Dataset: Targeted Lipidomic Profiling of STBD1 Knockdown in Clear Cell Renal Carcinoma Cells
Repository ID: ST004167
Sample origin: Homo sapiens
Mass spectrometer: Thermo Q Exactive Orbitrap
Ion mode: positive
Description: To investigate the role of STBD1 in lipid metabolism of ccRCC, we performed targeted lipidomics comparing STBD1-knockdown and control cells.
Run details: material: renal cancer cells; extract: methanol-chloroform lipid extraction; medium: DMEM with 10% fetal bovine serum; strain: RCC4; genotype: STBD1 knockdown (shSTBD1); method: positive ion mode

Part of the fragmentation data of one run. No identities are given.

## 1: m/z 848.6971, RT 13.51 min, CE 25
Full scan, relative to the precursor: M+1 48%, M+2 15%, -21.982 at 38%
(848.6957, 100),(184.0732, 3),(212.1777, 1),(584.0560, 1),(619.0872, 1)

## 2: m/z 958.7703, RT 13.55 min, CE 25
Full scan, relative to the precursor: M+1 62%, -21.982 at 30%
(958.7690, 100),(762.5106, 2),(134.0265, 2),(315.3263, 2),(582.4755, 2),(227.9103, 2),(75.0891, 2)

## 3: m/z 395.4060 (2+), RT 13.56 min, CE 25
(395.4057, 100),(386.8924, 95),(387.3941, 31),(732.7455, 5),(337.8504, 5),(522.5971, 5),(97.4822, 4)

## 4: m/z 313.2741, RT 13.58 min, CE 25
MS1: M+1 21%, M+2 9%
(313.2730, 100),(97.1013, 74),(85.1015, 62),(113.0953, 48),(247.2081, 46)

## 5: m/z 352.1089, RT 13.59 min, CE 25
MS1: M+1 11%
(102.1283, 100),(326.8015, 5),(106.0211, 4)

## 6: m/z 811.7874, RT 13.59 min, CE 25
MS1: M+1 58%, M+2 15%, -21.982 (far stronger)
(811.7859, 100),(90.1988, 5),(90.1928, 2),(97.4818, 2),(184.0736, 2),(377.0791, 1),(194.5388, 1),(130.7342, 1),(101.5983, 1)

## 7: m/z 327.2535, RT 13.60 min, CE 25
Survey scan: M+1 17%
(327.2520, 100),(127.1120, 88),(89.0602, 63),(97.1020, 46),(81.0704, 44),(267.1591, 42),(235.7518, 39),(95.9829, 29)

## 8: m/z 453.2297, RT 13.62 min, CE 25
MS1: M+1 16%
(102.1283, 100)

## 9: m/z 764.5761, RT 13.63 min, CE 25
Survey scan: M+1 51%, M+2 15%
(102.1283, 100)

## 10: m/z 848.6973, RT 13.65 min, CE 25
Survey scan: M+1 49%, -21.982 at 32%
(848.6982, 100),(184.0735, 36),(583.2623, 9),(641.7600, 8),(377.7502, 8),(327.8123, 7),(644.8575, 7),(426.4136, 7),(392.7471, 7),(200.9287, 7)

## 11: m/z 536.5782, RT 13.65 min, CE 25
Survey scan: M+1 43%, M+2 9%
(536.5772, 100),(299.0605, 2),(282.3154, 2),(216.9232, 1),(85.9178, 1),(95.8588, 1),(91.0779, 1),(197.8089, 1)

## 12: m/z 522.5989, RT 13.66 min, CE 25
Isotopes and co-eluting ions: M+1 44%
(522.5983, 100),(489.3726, 2),(219.2381, 2),(118.8630, 2),(89.0260, 2)

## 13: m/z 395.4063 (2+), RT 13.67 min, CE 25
(395.4057, 100),(386.8921, 84),(387.3940, 26),(337.8487, 7),(732.7420, 4),(522.5953, 4)

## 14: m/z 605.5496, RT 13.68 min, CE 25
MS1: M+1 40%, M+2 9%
(605.5488, 100),(97.4811, 3),(445.9165, 1)

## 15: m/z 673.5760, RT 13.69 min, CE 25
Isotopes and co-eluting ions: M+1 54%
(673.5696, 100),(548.6913, 2),(413.1053, 2),(507.4097, 2),(361.1592, 1)

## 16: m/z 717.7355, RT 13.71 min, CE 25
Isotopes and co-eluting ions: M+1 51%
(125.1076, 100),(593.6353, 93),(717.7394, 13),(674.6931, 11),(649.5581, 5),(84.0817, 4)

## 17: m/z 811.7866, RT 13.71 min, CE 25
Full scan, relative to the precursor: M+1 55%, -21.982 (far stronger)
(811.7851, 100),(184.0738, 3),(388.2744, 2),(141.9917, 2),(78.9100, 1)

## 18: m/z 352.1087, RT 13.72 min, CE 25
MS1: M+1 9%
(102.1283, 100),(79.0584, 6),(241.0374, 5),(204.9402, 5)

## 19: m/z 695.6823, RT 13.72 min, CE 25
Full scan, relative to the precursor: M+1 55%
(695.6821, 100),(107.0438, 1),(78.8860, 1),(321.8172, 1),(133.0616, 1),(139.8907, 1)

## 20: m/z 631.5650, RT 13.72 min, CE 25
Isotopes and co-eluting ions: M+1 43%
(631.5643, 100),(578.9713, 11),(560.1301, 5),(414.2288, 5),(224.7638, 4)

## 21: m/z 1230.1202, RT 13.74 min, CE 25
(647.5599, 100),(605.5499, 42),(647.6699, 4)

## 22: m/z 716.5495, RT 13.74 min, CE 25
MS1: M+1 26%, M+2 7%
(648.5643, 100),(702.7173, 11),(220.0463, 10),(89.0607, 10),(248.2723, 9)

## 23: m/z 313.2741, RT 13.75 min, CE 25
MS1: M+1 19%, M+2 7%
(313.2722, 100),(97.4820, 54),(109.1018, 41),(113.3575, 30),(97.1021, 28)

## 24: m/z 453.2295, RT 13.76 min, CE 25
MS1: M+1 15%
(102.1283, 100),(97.4832, 7)

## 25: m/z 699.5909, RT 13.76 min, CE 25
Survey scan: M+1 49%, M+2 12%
(699.5900, 100),(433.4499, 2),(230.0609, 2),(591.0314, 2),(259.3123, 2),(137.1558, 1),(433.9165, 1)

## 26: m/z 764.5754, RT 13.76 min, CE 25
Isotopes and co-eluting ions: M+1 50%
(102.1283, 100)

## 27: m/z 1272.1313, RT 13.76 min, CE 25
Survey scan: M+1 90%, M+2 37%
(647.5596, 100),(647.6708, 5)

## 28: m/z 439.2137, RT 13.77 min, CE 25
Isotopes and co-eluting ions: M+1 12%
(102.1283, 100),(88.1128, 39),(109.9020, 4)

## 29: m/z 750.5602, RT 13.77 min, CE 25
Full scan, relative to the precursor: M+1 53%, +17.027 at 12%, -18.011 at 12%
(88.1128, 100),(587.9579, 5),(107.0441, 4),(500.3004, 4)

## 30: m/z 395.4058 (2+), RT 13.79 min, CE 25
(395.4056, 100),(386.8922, 83),(387.3939, 22),(337.8504, 9),(97.4832, 5),(732.7465, 4)

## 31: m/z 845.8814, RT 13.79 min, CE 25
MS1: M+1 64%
(845.8802, 100),(522.5983, 17),(306.2796, 16),(184.0736, 12),(324.2904, 10),(93.9872, 5),(827.8722, 2),(185.0780, 1),(375.2546, 1),(256.1816, 1),
(218.0748, 1),(216.2397, 1),(337.7547, 1),(172.1818, 1)

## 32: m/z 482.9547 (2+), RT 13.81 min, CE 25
(825.7650, 100),(140.1436, 63),(482.9544, 39),(826.7666, 27),(91.7518, 6),(426.3937, 5),(413.3864, 5)

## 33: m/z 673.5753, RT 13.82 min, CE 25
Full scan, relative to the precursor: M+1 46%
(673.5737, 100),(97.4814, 3),(207.7730, 2),(190.9517, 1)

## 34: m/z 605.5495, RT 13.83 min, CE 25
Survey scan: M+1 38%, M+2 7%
(605.5492, 100),(95.0862, 5),(294.9082, 4),(429.4758, 4),(408.8465, 3),(79.9979, 3)

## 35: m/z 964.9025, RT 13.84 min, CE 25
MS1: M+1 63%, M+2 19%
(964.9009, 100),(140.1437, 47),(825.7650, 44),(851.7842, 3),(397.1393, 2),(84.0822, 2),(123.1193, 2)

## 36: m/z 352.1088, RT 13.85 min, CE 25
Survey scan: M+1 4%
(102.1284, 100)

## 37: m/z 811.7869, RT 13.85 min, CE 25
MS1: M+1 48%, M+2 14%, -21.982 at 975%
(811.7852, 100),(184.0744, 2),(370.3976, 2),(178.1868, 1),(76.9162, 1),(125.8703, 1)

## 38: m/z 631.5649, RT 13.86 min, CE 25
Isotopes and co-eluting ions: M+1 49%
(631.5635, 100),(579.0374, 16),(555.0120, 6),(93.0574, 5),(160.9996, 5),(159.0878, 5),(254.1129, 5),(334.8684, 5)

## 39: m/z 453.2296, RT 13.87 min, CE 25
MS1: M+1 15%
(102.1283, 100)

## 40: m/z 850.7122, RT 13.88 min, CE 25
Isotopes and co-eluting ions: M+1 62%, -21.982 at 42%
(850.7115, 100),(184.0736, 10),(259.1005, 1),(589.3209, 1),(755.5921, 1),(172.1844, 1),(117.0974, 1),(744.0400, 1),(225.2817, 1),(75.9036, 1)

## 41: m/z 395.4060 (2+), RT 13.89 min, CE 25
(386.8922, 100),(395.4058, 100),(387.3940, 31),(337.8497, 11),(732.7440, 5)

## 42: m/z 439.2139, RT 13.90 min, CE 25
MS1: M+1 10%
(102.1284, 100),(88.1128, 50),(97.4798, 11),(97.4858, 10),(260.6881, 6),(110.2366, 6),(109.6447, 5)

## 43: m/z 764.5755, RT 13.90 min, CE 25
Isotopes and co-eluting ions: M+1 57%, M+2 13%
(102.1283, 100)

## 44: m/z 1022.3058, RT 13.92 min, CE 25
(761.4485, 100),(880.3342, 90),(739.2516, 81),(420.3326, 78),(99.0434, 73),(93.0685, 69)

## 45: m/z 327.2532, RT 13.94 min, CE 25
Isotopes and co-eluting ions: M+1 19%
(327.2517, 100),(127.1120, 78),(95.0864, 61),(89.0604, 60),(81.0708, 57),(109.1015, 52),(83.0866, 43),(97.1017, 41),(123.1171, 37),(146.9248, 35),
(137.1332, 35),(133.0858, 34),(223.8372, 31),(98.9504, 30),(283.8184, 28)

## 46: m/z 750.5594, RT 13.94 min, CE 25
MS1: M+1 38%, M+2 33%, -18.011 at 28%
(88.1128, 100),(579.0886, 12),(483.7924, 5),(184.0748, 5),(214.1218, 4)

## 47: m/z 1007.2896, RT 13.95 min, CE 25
(621.3981, 100),(533.9095, 94),(151.8949, 88),(111.0865, 84)

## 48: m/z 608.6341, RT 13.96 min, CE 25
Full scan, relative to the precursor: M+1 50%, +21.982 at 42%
(268.3000, 100),(590.6222, 54),(340.3577, 26),(496.2691, 23),(608.6342, 16),(286.3102, 15),(605.1413, 9),(440.2011, 8),(495.2668, 7),(381.7749, 7),
(93.0322, 7),(197.0303, 7),(79.9326, 6),(251.0762, 6),(115.0807, 5)

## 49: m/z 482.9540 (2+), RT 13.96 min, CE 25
(825.7697, 100),(97.4821, 88),(140.1437, 65),(482.9521, 46),(826.7589, 25),(133.0861, 23),(939.0062, 20),(558.6339, 19),(143.7916, 19),(89.0603, 18),
(951.5989, 18),(278.8956, 18),(581.1926, 18),(283.1762, 17),(75.8104, 17),(79.2701, 16),(341.5725, 16),(210.5631, 15),(268.7261, 15)

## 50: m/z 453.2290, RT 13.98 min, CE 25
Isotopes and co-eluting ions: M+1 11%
(102.1283, 100),(97.4848, 5)

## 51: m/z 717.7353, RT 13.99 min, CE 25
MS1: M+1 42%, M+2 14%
(593.6345, 100),(125.1077, 94),(717.7443, 15),(674.6902, 7),(522.5972, 5),(84.0814, 4),(593.5392, 4)

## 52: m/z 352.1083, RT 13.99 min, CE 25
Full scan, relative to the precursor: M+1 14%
(102.1283, 100),(294.9140, 7),(208.9043, 6),(138.0730, 6)

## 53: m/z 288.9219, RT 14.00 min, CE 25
(90.9773, 100),(220.9348, 40),(97.4814, 6),(76.8570, 5),(75.8095, 4)

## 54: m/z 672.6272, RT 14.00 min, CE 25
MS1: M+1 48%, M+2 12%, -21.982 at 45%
(672.6271, 100),(168.1532, 1)

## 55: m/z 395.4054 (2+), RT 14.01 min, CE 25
(395.4056, 100),(386.8920, 80),(387.3937, 25),(337.8510, 9),(97.4814, 5),(732.7475, 4),(522.5963, 4)

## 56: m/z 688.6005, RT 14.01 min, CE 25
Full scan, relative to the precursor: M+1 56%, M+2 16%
(688.5994, 100),(104.8943, 13),(367.8960, 13),(252.0323, 13)

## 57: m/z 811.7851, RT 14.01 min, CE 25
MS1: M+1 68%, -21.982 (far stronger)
(811.7853, 100),(184.0743, 5),(721.2914, 3),(743.5901, 3),(79.0344, 2)

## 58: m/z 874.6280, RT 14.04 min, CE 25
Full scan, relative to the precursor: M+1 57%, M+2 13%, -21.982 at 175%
(874.6266, 100),(184.0734, 25),(167.9799, 11),(506.2621, 7),(441.2387, 6),(185.0772, 4),(185.9902, 4),(413.3375, 4),(527.3548, 3),(689.6462, 3),
(831.5894, 2),(463.2198, 2),(592.3730, 2),(124.9381, 2),(327.2272, 2),(186.0791, 1),(86.0973, 1),(484.2796, 1)

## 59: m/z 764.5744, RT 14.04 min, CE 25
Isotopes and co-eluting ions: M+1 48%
(102.1283, 100)

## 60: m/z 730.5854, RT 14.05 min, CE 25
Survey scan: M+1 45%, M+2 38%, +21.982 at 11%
(672.6265, 100),(80.9486, 51)

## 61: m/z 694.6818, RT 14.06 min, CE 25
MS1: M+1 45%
(264.2688, 100),(632.6331, 24),(282.2795, 14),(252.2695, 10),(614.6240, 5)

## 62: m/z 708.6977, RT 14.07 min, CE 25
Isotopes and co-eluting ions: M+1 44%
(97.4816, 100),(275.7327, 21),(520.8538, 18),(105.5789, 18),(97.9077, 18),(168.4925, 17)

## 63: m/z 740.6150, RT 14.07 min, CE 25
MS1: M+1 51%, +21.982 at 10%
(672.6272, 100),(88.1129, 6)
